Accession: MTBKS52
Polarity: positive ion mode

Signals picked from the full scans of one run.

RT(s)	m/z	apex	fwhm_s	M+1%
3	117.940	2.0e1	6	-
5	111.027	1.1e1	4	-
5	118.946	8.0e0	3	-
5	128.952	3.5e1	4	-
5	236.940	1.1e1	7	-
6	130.011	9.1e0	4	-
8	102.019	1.3e1	3	-
8	142.964	1.0e1	4	-
9	114.972	1.5e1	13	-
9	107.956	8.9e0	4	-
9	281.046	6.1e0	5	-
9	258.871	1.3e1	3	-
10	186.958	3.1e1	7	-
11	112.960	1.4e1	6	-
11	102.016	1.5e1	5	-
13	154.966	7.2e0	5	-
15	241.880	1.1e1	9	-
15	143.966	1.7e1	3	-
16	135.947	1.1e1	6	-
16	281.045	6.1e0	4	-
16	102.020	1.3e1	10	-
19	145.930	1.6e1	3	-
19	158.007	1.8e1	6	-
20	186.954	2.7e1	14	-
20	140.961	7.1e0	6	-
21	111.977	1.1e1	7	-
21	142.965	1.5e1	6	-
21	154.968	9.1e0	4	-
21	236.933	7.3e0	3	-
22	143.963	2.6e1	6	-
23	186.960	3.0e1	5	-
23	112.962	1.2e1	13	-
23	101.974	6.1e0	4	-
25	114.974	1.1e1	3	-
25	159.971	9.1e0	5	-
26	143.961	2.5e1	9	-
27	128.955	3.5e1	15	-
27	158.008	2.2e1	3	-
28	117.940	2.9e1	19	-
28	139.967	1.4e1	6	-
29	107.960	8.6e0	5	-
30	145.935	2.6e1	4	-
31	263.861	7.1e0	5	-
31	149.952	7.1e0	6	-
32	158.001	2.0e1	5	-
32	145.931	1.8e1	3	-
33	130.010	1.1e1	5	-
33	159.966	1.0e1	8	-
34	117.940	1.9e1	8	-
36	112.963	1.5e1	5	-
36	186.958	3.0e1	8	-
37	118.950	1.7e1	5	-
38	113.969	5.3e1	18	-
38	142.961	1.2e1	5	-
39	158.007	1.7e1	3	-
39	130.972	3.3e1	3	-
39	145.929	1.9e1	4	-
41	146.167	3.3e1	5	-
42	411.906	4.1e1	4	-
42	100.030	3.7e1	4	-
42	452.865	3.3e1	4	-
42	614.835	3.3e1	4	52
42	441.856	2.8e1	3	-
42	115.993	2.5e1	4	-
42	244.943	1.1e1	4	-
43	255.937	6.0e1	3	-
43	525.864	4.1e1	3	-
43	105.009	2.8e1	3	-
43	130.022	2.7e1	4	-
43	116.989	2.0e1	3	-
43	123.046	2.7e1	5	-
43	185.959	2.3e1	4	-
43	153.955	1.6e1	3	-
43	233.921	1.5e1	4	-
43	785.725	1.0e1	4	-
43	127.030	8.3e0	4	-
43	245.856	6.1e0	3	-
44	215.912	3.1e1	3	-
47	630.654	4.2e1	2	-
47	1638.082	3.6e1	2	-
47	1207.333	5.9e1	4	-
47	999.446	5.8e1	3	-
47	1044.381	5.5e1	2	-
47	714.601	5.5e1	3	-
47	967.442	5.4e1	3	-
47	1168.346	5.2e1	3	-
49	758.519	5.8e1	2	-
50	298.981	5.2e1	4	-
52	608.728	3.1e1	2	-
52	118.091	4.6e1	4	-
53	285.004	3.4e1	4	-
53	203.050	3.3e1	5	-
53	593.171	1.7e1	2	-
54	159.053	4.6e1	3	-
54	249.034	3.9e1	3	-
55	427.074	6.0e1	2	-
55	265.009	4.8e1	3	-
55	111.047	4.5e1	3	-
55	129.059	4.3e1	2	-
56	161.094	4.3e1	3	-
56	603.123	3.3e1	3	-
56	1227.235	3.3e1	3	-
57	134.048	5.0e1	5	-
57	112.055	4.6e1	3	-
57	784.154	4.3e1	4	-
57	115.043	4.0e1	4	-
57	1080.183	3.6e1	3	-
57	304.142	1.5e1	9	-
57	275.986	5.1e1	7	-
57	414.020	4.4e1	3	-
57	152.057	4.1e1	4	-
57	777.076	2.2e1	5	-
58	776.062	3.4e1	5	-
58	805.117	2.8e1	2	-
58	775.079	2.1e1	4	-
58	429.905	9.1e0	3	-
59	102.061	1.3e1	7	-
60	494.992	6.0e1	4	-
60	460.174	3.4e1	4	-
60	189.039	1.8e1	4	-
60	576.045	1.4e1	4	-
60	105.115	1.1e1	4	-
61	118.091	6.1e1	5	-
61	138.055	1.8e1	5	-
61	630.897	1.4e1	3	-
61	128.956	1.6e1	4	-
62	130.054	3.5e1	6	-
63	219.020	1.5e1	3	-
63	126.976	6.5e0	5	-
63	148.065	4.3e1	7	-
63	134.051	1.0e1	2	-
64	532.967	1.1e1	3	-
65	315.913	7.6e0	6	-
65	102.097	6.9e0	6	-
65	285.901	1.0e1	4	-
65	174.888	8.8e0	3	-
66	531.038	1.5e1	7	-
66	247.963	9.1e0	4	-
67	261.038	1.8e1	4	-
67	158.966	1.4e1	5	-
67	362.976	2.8e1	3	-
67	205.952	2.6e1	9	-
68	277.026	4.9e1	5	-
69	130.052	2.5e1	3	-
69	145.054	1.0e1	3	-
69	101.025	8.1e0	10	-
70	487.014	9.1e0	7	-
70	158.001	7.7e0	4	-
70	184.068	7.1e0	4	-
70	113.970	2.8e1	6	-
70	276.107	2.6e1	4	-
70	275.989	2.0e1	6	-
71	143.964	1.4e1	7	-
71	134.051	7.1e0	3	-
72	365.086	1.3e1	4	-
72	397.019	1.0e1	5	-
73	184.995	1.0e1	3	-
73	305.980	6.1e0	4	-
73	130.055	2.3e1	10	-
74	382.056	1.4e1	2	-
74	129.021	1.1e1	4	-
74	247.039	2.0e1	5	-
75	128.956	3.0e1	12	-
75	130.970	1.8e1	12	-
75	130.018	8.0e0	6	-
77	152.061	2.3e1	7	-
77	101.028	1.4e1	2	-
78	136.067	4.1e1	3	-
78	308.088	3.7e1	3	-
78	133.051	7.1e0	5	-
79	115.045	2.0e1	6	-
79	189.039	2.0e1	9	-
79	148.062	1.6e1	11	-
79	397.008	7.4e0	4	-
80	124.047	1.6e1	4	-
80	451.023	1.4e1	3	-
80	169.010	2.5e1	4	-
80	322.069	1.9e1	4	-
80	125.029	1.2e1	4	-
81	114.976	1.3e1	9	-
81	157.023	1.7e1	3	-
82	242.989	4.6e1	4	-
83	117.940	9.1e0	10	-
83	158.961	3.7e1	7	-
83	143.041	1.8e1	4	-
83	141.009	1.2e1	4	-
84	104.113	2.3e1	4	-
85	433.948	9.1e0	2	-
86	285.947	1.5e1	4	-
86	269.959	1.4e1	3	-
86	102.026	6.7e0	7	-
86	247.040	1.0e1	3	-
87	118.090	8.1e0	2	-
88	203.058	7.5e0	4	-
88	222.057	4.6e1	4	-
88	227.013	3.9e1	4	-
88	461.949	3.8e1	2	-
88	113.026	3.8e1	4	-
88	257.944	1.7e1	4	-
88	231.090	1.2e1	2	-
88	213.950	1.0e1	3	-
89	141.022	4.1e1	4	-
89	125.027	3.8e1	3	-
89	322.570	2.0e1	6	25
89	322.075	5.9e1	6	-
89	337.577	4.8e1	2	-
89	143.036	4.1e1	4	-
89	189.035	1.7e1	8	-
89	261.052	1.2e1	4	-
89	514.108	1.0e1	5	-
90	187.106	2.6e1	4	-
90	175.023	2.2e1	4	-
90	452.965	2.2e1	3	-
90	104.115	2.2e1	3	-
90	111.011	4.4e1	3	-
90	440.963	3.7e1	3	-
90	201.954	2.9e1	5	-
91	229.150	4.3e1	4	-
91	277.028	1.9e1	3	-
91	115.045	1.0e1	6	-
91	643.136	1.0e1	7	-
91	256.120	2.5e1	3	-
92	346.109	2.7e1	6	-
92	130.971	3.6e1	10	-
92	111.015	1.6e1	2	-
92	175.111	1.5e1	4	-
94	158.008	1.6e1	4	-
94	153.044	3.7e1	4	-
94	143.964	1.3e1	5	-
95	158.961	4.9e1	4	-
95	130.052	3.7e1	5	-
95	112.967	1.3e1	6	-
95	114.973	1.0e1	7	-
96	170.077	1.8e1	5	-
96	193.928	1.2e1	3	-
97	229.148	1.5e1	2	-
98	211.962	2.3e1	5	-
99	256.955	1.6e1	4	-
99	277.027	6.1e0	4	-
99	120.077	6.1e0	7	-
100	203.049	7.1e0	2	-
101	166.061	3.0e1	5	-
101	121.069	2.4e1	7	-
101	127.042	7.4e0	4	-
102	385.066	9.1e0	6	-
102	112.956	9.1e0	3	-
102	182.083	1.6e1	3	-
104	130.052	2.0e1	4	-
105	514.100	3.3e1	5	-
106	101.973	9.1e0	2	-
106	135.948	7.2e0	7	-
106	128.956	3.5e1	27	-
106	104.110	1.0e1	4	-
107	190.062	8.1e0	4	-
108	143.959	1.5e1	4	-
108	117.939	1.5e1	10	-
109	643.131	3.5e1	9	-
109	696.023	1.3e1	3	-
109	102.015	1.0e1	5	-
110	130.973	3.0e1	4	-
110	267.038	1.0e1	5	-
110	113.037	5.9e1	3	-
110	186.955	1.6e1	5	-
111	112.964	8.1e0	4	-
111	158.962	4.9e1	4	-
112	355.054	3.9e1	6	-
112	538.089	3.2e1	5	-
113	130.055	5.6e1	4	-
113	241.153	4.1e1	5	-
113	124.057	7.8e0	3	-
113	615.122	4.8e1	3	-
113	152.058	3.8e1	3	-
113	119.054	3.5e1	4	-
113	243.052	1.4e1	3	-
113	409.082	9.7e0	3	-
114	188.996	1.8e1	3	-
114	328.138	1.5e1	3	-
115	241.148	4.3e1	9	-
115	159.030	1.6e1	6	-
116	170.046	5.3e1	3	-
116	145.938	1.1e1	6	-
116	159.964	7.1e0	3	-
116	169.012	2.0e1	4	-
117	613.126	1.7e1	4	-
117	141.965	5.2e1	7	-
117	139.035	6.5e0	4	-
119	130.971	3.6e1	11	-
119	137.074	2.0e1	4	-
119	186.958	2.2e1	4	-
119	121.068	1.5e1	4	-
120	247.124	2.5e1	4	-
120	112.965	9.1e0	4	-
120	297.066	6.1e0	3	-
120	113.971	3.5e1	6	-
120	114.974	1.3e1	6	-
121	233.144	3.1e1	3	-
121	145.933	1.4e1	8	-
122	130.013	9.9e0	11	-
123	133.109	5.5e1	3	-
124	112.959	1.1e1	6	-
125	171.118	9.1e0	4	-
126	348.052	1.2e1	4	-
127	128.956	4.5e1	12	-
128	115.970	1.5e1	3	-
129	113.969	5.1e1	21	-
129	241.147	1.9e1	6	-
129	111.022	1.2e1	4	-
129	236.930	9.1e0	3	-
130	130.050	7.1e0	5	-
131	261.134	5.1e1	2	-
132	348.048	6.1e0	4	-
132	152.058	8.1e0	3	-
134	158.006	3.7e1	19	-
134	169.979	1.1e1	5	-
135	158.002	2.9e1	5	-
135	128.957	4.6e1	9	-
136	307.071	1.0e1	6	-
136	130.055	7.1e0	3	-
136	130.971	4.9e1	19	-
136	130.015	1.5e1	7	-
137	239.102	2.2e1	3	-
137	318.151	8.1e0	3	-
138	355.994	1.8e1	2	-
139	143.963	7.3e0	7	-
140	189.122	3.3e1	2	-
140	145.933	1.6e1	3	-
141	186.956	2.5e1	15	-
141	143.040	7.1e0	5	-
142	158.003	2.5e1	4	-
142	374.084	3.8e1	3	-
143	128.954	3.9e1	7	-
145	143.959	1.2e1	2	-
146	112.961	1.1e1	4	-
146	120.076	6.1e0	4	-
147	496.199	6.1e0	4	-
148	112.021	1.1e1	8	-
148	100.515	8.8e0	5	-
148	141.963	5.4e1	45	-
148	145.930	1.2e1	5	-
149	417.217	8.1e0	4	-
150	113.970	5.5e1	31	-
151	111.025	1.6e1	13	-
151	102.018	1.1e1	11	-
151	158.008	3.5e1	8	-
151	115.970	8.1e0	5	-
151	116.074	6.1e0	7	-
152	128.956	4.1e1	4	-
152	112.962	1.2e1	4	-
153	149.059	2.1e1	4	-
153	103.058	1.8e1	4	-
153	130.972	4.6e1	11	-
153	107.060	1.0e1	3	-
154	182.971	1.0e1	5	-
155	130.971	4.8e1	6	-
156	128.954	3.8e1	5	11
156	111.992	9.7e0	4	-
156	117.942	7.1e0	4	-
157	114.974	1.1e1	6	-
159	102.018	1.6e1	2	-
159	157.137	9.8e0	4	-
159	203.137	3.2e1	3	-
159	369.986	2.1e1	3	-
160	483.167	8.2e0	4	-
160	116.982	7.0e0	3	-
162	130.973	4.3e1	5	-
162	202.948	6.9e0	3	-
163	158.006	3.6e1	11	-
163	422.143	2.4e1	4	-
163	100.518	7.1e0	4	-
163	404.126	4.2e1	8	-
163	186.956	2.2e1	10	-
164	143.042	7.6e0	8	-
165	114.980	1.2e1	5	-
165	117.938	1.1e1	2	-
165	333.169	6.1e0	3	-
165	128.953	4.0e1	11	-
166	113.967	5.0e1	4	-
166	128.958	3.9e1	6	-
166	111.023	1.8e1	24	-
166	112.972	9.1e0	4	-
167	404.133	5.7e1	3	-
167	159.034	2.8e1	2	-
167	186.953	2.0e1	5	-
167	243.132	1.7e1	3	-
167	516.208	2.0e1	4	-
167	169.973	9.1e0	2	-
167	142.966	7.1e0	7	-
168	158.075	8.1e0	7	-
169	130.012	1.4e1	24	-
170	114.971	9.1e0	4	-
170	143.965	1.5e1	6	-
171	111.029	2.2e1	8	-
171	460.215	7.7e0	4	-
174	114.975	1.3e1	6	-
174	158.004	3.2e1	6	-
174	231.167	2.5e1	3	-
175	128.957	3.9e1	8	-
175	488.133	7.1e0	2	-
176	102.019	1.3e1	6	-
177	135.107	9.1e0	3	-
